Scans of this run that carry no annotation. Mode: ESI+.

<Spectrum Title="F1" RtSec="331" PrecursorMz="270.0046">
<mz_values>128.9559 104.9931 164.0352 120.0072 141.9924 62.9829 84.9654</mz_values>
<intensity_values>100 6 6 6 5 5 4</intensity_values>
</Spectrum>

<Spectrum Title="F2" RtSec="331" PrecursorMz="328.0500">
<mz_values>164.0334 120.0088 128.9559 62.9818 141.9924</mz_values>
<intensity_values>100 41 11 9 4</intensity_values>
</Spectrum>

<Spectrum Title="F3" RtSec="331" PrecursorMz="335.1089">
<mz_values>335.1099 203.0553 164.0370 317.0978 120.0118 128.9559 144.9314 185.0491 52.0087 62.9807 71.8935 85.0198 123.0499 137.0326 181.7831 186.9120 221.1444 233.1315 245.0872 273.2026 277.9409 212.1037 212.9888 214.0669 214.7563 215.8658 217.0133 218.0206 218.8140 219.8172 236.0741 237.9087 239.0807 240.0704 241.2958 243.9950</mz_values>
<intensity_values>100 14 11 6 2 2 2 2 1 1 1 1 1 1 1 1 1 1 1 1 1 1 1 1 1 1 1 1 1 1 1 1 1 1 1 1</intensity_values>
</Spectrum>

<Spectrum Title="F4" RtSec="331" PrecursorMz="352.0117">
<mz_values>128.9575 141.9874 104.9945</mz_values>
<intensity_values>100 5 5</intensity_values>
</Spectrum>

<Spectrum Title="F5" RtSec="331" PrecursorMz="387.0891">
<mz_values>164.0334 128.9591 120.0057</mz_values>
<intensity_values>100 11 10</intensity_values>
</Spectrum>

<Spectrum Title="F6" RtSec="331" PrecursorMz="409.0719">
<mz_values>239.0068 164.0352 141.9907 120.0057 128.9559 159.9961 283.0389 321.0189 224.0021 244.9465 257.0219 297.0128 62.9852 67.0448 72.0759 98.0012 106.9170 134.0255 166.0284 186.0216 192.1318 194.0300 196.8690 209.9783 231.1295 234.9353 243.0191 249.2166 262.0117 268.0425 294.3015 295.0276 317.8991 327.1033 339.0370 349.1752</mz_values>
<intensity_values>100 60 59 27 16 16 16 16 11 11 11 11 5 5 5 5 5 5 5 5 5 5 5 5 5 5 5 5 5 5 5 5 5 5 5 5</intensity_values>
</Spectrum>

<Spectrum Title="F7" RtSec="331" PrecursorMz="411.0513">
<mz_values>128.9559 305.0249 164.0370 165.0357 260.9935 237.9998 323.0264 349.0492 104.9988 120.0057 141.9890 239.0025 247.0139 257.0129 269.9949 278.9985 299.0168 321.0088</mz_values>
<intensity_values>100 41 11 11 9 7 7 7 4 4 4 4 4 4 4 4 4 4</intensity_values>
</Spectrum>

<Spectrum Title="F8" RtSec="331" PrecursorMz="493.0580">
<mz_values>128.9575 349.0439 305.0224 352.0093 164.0388 387.0192 226.0111 343.0025 411.0445 134.0239 165.0430 263.9854 270.0064 279.0032 308.0218 323.0264 344.9835 373.1641 405.0489 431.0768 476.1769 59.9858 65.0485 131.0003 144.9280 159.9979 174.0194 234.2078 246.0342 247.0095 250.3160 253.9176 260.9890 266.9599 282.7954 285.0688</mz_values>
<intensity_values>100 75 32 27 18 15 11 11 11 7 7 7 7 7 7 7 7 7 7 7 7 4 4 4 4 4 4 4 4 4 4 4 4 4 4 4</intensity_values>
</Spectrum>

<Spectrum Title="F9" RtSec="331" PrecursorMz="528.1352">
<mz_values>305.0814 164.0316 446.1281 387.0828 128.9575 341.8998 120.0072 283.0413 327.0601 336.0290 340.8949 468.0969 234.9288 239.9072 246.0408 261.0503 274.9220 380.0614 402.1013 424.0792 437.9494 446.8497</mz_values>
<intensity_values>100 70 64 16 12 8 5 5 5 5 5 5 3 3 3 3 3 3 3 3 3 3</intensity_values>
</Spectrum>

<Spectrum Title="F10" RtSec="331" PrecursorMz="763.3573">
<mz_values>763.3524 164.0334 446.1370 659.2460 305.0814 387.0938 537.0250 545.9232 128.9559 539.9797 561.9785 577.9791 587.0729 615.9792 622.0002 658.0161 702.0286 222.0984 247.8628 336.0213 444.8555 455.9835 552.7283 555.9976 560.9827 568.1219 572.5858 587.8835 590.9167 598.9895 604.4156 608.4856 609.5295 614.0589 618.9966 619.1400</mz_values>
<intensity_values>100 17 6 6 5 5 5 5 3 3 3 3 3 3 3 3 3 2 2 2 2 2 2 2 2 2 2 2 2 2 2 2 2 2 2 2</intensity_values>
</Spectrum>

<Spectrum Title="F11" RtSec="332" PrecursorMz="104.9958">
<mz_values>58.0607 60.0838 61.0858 92.8859 41.0684 45.0324 46.0034 46.9894 47.9646 53.0610 54.9332 55.9976 59.0911 64.0200 67.9732 78.0594 80.9907 84.9045 85.0561 86.9812 87.8735 88.0330 96.9979 98.0666 100.0345 103.0166</mz_values>
<intensity_values>100 100 100 100 86 86 86 86 86 86 86 86 86 86 86 86 86 86 86 86 86 86 86 86 86 86</intensity_values>
</Spectrum>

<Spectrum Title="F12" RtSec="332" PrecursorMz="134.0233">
<mz_values>70.0937 78.0408 44.0122 46.9499 47.9422 49.9309 50.9450 52.0503 55.9472 61.0704 64.9544 67.0955 69.8926 71.8911 72.9087 79.9230 82.9681 83.8794 85.1170 85.9840 87.0048 89.0008 90.0847 97.9608 99.0894 101.0915 103.1379 106.9984 108.0696 108.9069 110.1276 112.9879 117.0147 120.1473 121.8478 124.0716</mz_values>
<intensity_values>100 100 86 86 86 86 86 86 86 86 86 86 86 86 86 86 86 86 86 86 86 86 86 86 86 86 86 86 86 86 86 86 86 86 86 86</intensity_values>
</Spectrum>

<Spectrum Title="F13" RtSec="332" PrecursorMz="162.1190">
<mz_values>60.0827 85.0315 43.0193 103.0409 102.0944 57.0351 58.0661 162.1167 59.0738 44.0504 45.0570 41.0387</mz_values>
<intensity_values>100 95 85 80 66 30 17 16 11 7 4 4</intensity_values>
</Spectrum>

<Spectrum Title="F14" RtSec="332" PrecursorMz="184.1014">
<mz_values>85.0328 103.0423 102.0958 60.0805 162.1185 59.0738 125.0236 57.0362 58.0682 43.0175 83.0001 86.0962 44.0542 91.9173 98.9887 109.0506 111.0083 41.9859 45.0560 105.8907 112.8654 115.9151 121.9750 124.0747 125.1651 127.0193 127.1524 133.8694 134.9806 137.1609 140.1213 141.9337 151.1570 154.0109 156.0863 159.9144</mz_values>
<intensity_values>100 99 82 40 25 22 22 13 13 9 9 9 4 4 4 4 4 4 4 4 4 4 4 4 4 4 4 4 4 4 4 4 4 4 4 4</intensity_values>
</Spectrum>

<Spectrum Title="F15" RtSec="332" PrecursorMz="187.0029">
<mz_values>104.9945</mz_values>
<intensity_values>100</intensity_values>
</Spectrum>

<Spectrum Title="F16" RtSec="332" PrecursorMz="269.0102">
<mz_values>104.9959</mz_values>
<intensity_values>100</intensity_values>
</Spectrum>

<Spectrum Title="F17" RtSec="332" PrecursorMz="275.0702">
<mz_values>128.9574 104.9974 164.0334 120.0041</mz_values>
<intensity_values>100 23 7 4</intensity_values>
</Spectrum>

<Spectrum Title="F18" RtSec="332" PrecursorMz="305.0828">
<mz_values>164.0334 120.0041 128.9558 62.9829</mz_values>
<intensity_values>100 39 37 9</intensity_values>
</Spectrum>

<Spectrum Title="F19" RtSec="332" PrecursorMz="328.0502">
<mz_values>164.0352 120.0072 62.9829</mz_values>
<intensity_values>100 40 8</intensity_values>
</Spectrum>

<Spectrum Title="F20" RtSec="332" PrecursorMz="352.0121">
<mz_values>128.9558 104.9945 164.0334 105.9963 120.0087 188.0049 187.0004 141.9924</mz_values>
<intensity_values>100 42 14 13 8 6 4 4</intensity_values>
</Spectrum>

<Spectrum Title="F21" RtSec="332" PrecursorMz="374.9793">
<mz_values>128.9574</mz_values>
<intensity_values>100</intensity_values>
</Spectrum>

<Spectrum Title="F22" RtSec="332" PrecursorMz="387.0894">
<mz_values>128.9574 164.0334 120.0072 62.9840 305.0813</mz_values>
<intensity_values>100 94 15 5 5</intensity_values>
</Spectrum>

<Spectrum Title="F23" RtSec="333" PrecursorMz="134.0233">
<mz_values>82.9848 120.8680 124.0248 43.0065 45.9977 51.9784 53.0313 56.0492 69.9467 70.9257 72.0665 79.0423 80.0060 80.9465 83.9890 88.9373 91.0625 91.9592 93.8597 94.8618 99.0182 102.1272 103.0367 108.0829 109.9906 113.8621 121.0766 126.0315 128.9863 131.0294</mz_values>
<intensity_values>100 100 100 86 86 86 86 86 86 86 86 86 86 86 86 86 86 86 86 86 86 86 86 86 86 86 86 86 86 86</intensity_values>
</Spectrum>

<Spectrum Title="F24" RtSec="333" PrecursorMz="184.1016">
<mz_values>102.0931 125.0222 59.0772 74.0968 83.0027 97.9790 100.0937 109.0581 165.9888 42.0342 45.0127 48.9389 58.0694 61.9378 63.0622 64.9126 65.9436 68.0127 77.9094 119.9227 127.1114 128.0972 130.8959 131.8624 135.1049 135.9180 136.9653 137.8170 139.0141 139.1466 144.0986 148.1349 149.8899 150.9292 151.9271 157.8508</mz_values>
<intensity_values>100 25 6 6 6 6 6 6 6 5 5 5 5 5 5 5 5 5 5 5 5 5 5 5 5 5 5 5 5 5 5 5 5 5 5 5</intensity_values>
</Spectrum>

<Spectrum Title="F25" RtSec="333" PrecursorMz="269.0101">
<mz_values>104.9961</mz_values>
<intensity_values>100</intensity_values>
</Spectrum>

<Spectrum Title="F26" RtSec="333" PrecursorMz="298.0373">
<mz_values>134.0224 104.9961</mz_values>
<intensity_values>100 63</intensity_values>
</Spectrum>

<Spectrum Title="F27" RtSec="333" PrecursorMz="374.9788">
<mz_values>128.9576</mz_values>
<intensity_values>100</intensity_values>
</Spectrum>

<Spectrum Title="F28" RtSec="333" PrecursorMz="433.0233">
<mz_values>104.9961 187.0026 269.0100 128.9592</mz_values>
<intensity_values>100 90 5 3</intensity_values>
</Spectrum>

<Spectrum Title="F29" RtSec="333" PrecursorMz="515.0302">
<mz_values>269.0100 187.0026 104.9946</mz_values>
<intensity_values>100 79 19</intensity_values>
</Spectrum>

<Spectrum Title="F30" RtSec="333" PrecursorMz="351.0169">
<mz_values>104.9973 187.0042</mz_values>
<intensity_values>100 11</intensity_values>
</Spectrum>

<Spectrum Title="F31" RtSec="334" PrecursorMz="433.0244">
<mz_values>104.9959 187.0022 269.0096</mz_values>
<intensity_values>100 84 4</intensity_values>
</Spectrum>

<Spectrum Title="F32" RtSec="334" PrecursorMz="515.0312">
<mz_values>269.0096 187.0042 104.9959</mz_values>
<intensity_values>100 75 18</intensity_values>
</Spectrum>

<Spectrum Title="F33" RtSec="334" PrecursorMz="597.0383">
<mz_values>269.0096 187.0022 433.0250 104.9944</mz_values>
<intensity_values>100 14 4 3</intensity_values>
</Spectrum>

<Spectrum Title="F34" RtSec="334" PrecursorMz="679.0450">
<mz_values>269.0096 433.0221 351.0184 515.0335 187.0003</mz_values>
<intensity_values>100 59 12 8 7</intensity_values>
</Spectrum>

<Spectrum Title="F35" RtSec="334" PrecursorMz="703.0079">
<mz_values>292.9720 374.9768 456.9861 538.9903 128.9590 269.0096 433.0221 187.0022</mz_values>
<intensity_values>100 44 34 16 12 10 5 4</intensity_values>
</Spectrum>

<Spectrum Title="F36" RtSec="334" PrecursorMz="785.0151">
<mz_values>538.9936 456.9861 292.9720 621.0013 374.9796 269.0096 128.9558 703.0115 186.9984</mz_values>
<intensity_values>100 64 49 41 34 7 7 7 4</intensity_values>
</Spectrum>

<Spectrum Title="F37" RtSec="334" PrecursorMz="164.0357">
<mz_values>62.9851 120.0087</mz_values>
<intensity_values>100 3</intensity_values>
</Spectrum>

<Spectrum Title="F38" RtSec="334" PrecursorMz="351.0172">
<mz_values>104.9959 187.0022</mz_values>
<intensity_values>100 12</intensity_values>
</Spectrum>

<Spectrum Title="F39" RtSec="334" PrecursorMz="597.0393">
<mz_values>269.0096 187.0022 433.0191 104.9959</mz_values>
<intensity_values>100 19 4 3</intensity_values>
</Spectrum>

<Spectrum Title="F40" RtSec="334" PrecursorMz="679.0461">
<mz_values>269.0096 433.0250 351.0157 515.0303 187.0022</mz_values>
<intensity_values>100 53 11 8 6</intensity_values>
</Spectrum>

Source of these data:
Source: Homo sapiens
Instrument: ABI Sciex 6600 TripleTOF
Sample: material: breast cancer cells; strain: MCF-7; genotype: wild type; chromatography: Reversed phase; ACQUITY UPLC BEH Amide (100 x 2.1mm,1.7um)
Project: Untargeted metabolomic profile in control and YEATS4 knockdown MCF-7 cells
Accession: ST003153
